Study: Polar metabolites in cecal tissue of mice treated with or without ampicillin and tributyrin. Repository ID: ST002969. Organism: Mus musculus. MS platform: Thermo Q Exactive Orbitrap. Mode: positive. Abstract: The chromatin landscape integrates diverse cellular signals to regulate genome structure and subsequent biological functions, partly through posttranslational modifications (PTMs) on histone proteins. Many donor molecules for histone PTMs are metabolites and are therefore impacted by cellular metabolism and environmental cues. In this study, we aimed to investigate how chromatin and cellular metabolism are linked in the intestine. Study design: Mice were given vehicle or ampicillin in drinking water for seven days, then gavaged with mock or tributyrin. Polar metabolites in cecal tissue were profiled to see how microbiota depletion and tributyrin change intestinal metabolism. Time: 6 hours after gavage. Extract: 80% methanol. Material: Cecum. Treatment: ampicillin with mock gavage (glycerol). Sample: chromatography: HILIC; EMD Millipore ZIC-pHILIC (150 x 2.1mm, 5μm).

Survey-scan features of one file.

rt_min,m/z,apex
10.25,244.093,2.6e6
10.28,112.050,3.0e6
10.28,88.112,2.5e6
10.28,487.178,9.6e5
10.37,294.154,8.3e5
10.37,123.055,6.5e5
10.41,178.134,5.1e6
10.41,204.087,1.7e6
10.41,244.079,9.9e5
10.44,108.081,3.5e6
10.47,189.123,2.1e6
10.50,150.058,7.3e7
10.50,282.119,2.6e6
10.50,102.055,7.6e5
10.50,56.050,6.9e5
10.53,104.070,1.8e7
10.53,205.097,1.3e7
10.53,156.072,1.2e7
10.53,133.032,9.3e6
10.53,104.053,7.1e6
10.53,188.070,4.6e6
10.53,138.048,1.3e6
10.53,109.063,1.0e6
10.53,260.053,7.2e5
10.56,212.095,1.9e7
10.56,166.072,1.1e6
10.66,250.051,3.7e6
10.66,234.077,2.7e6
10.66,115.123,1.4e6
10.69,198.124,3.0e6
10.76,130.086,1.6e7
10.76,148.097,1.6e6
10.76,84.081,6.6e5
10.82,74.096,4.3e6
10.82,90.091,9.4e5
10.92,160.097,2.2e6
10.92,59.060,1.3e6
10.95,87.092,1.4e6
10.95,101.107,6.9e5
10.98,116.070,2.4e8
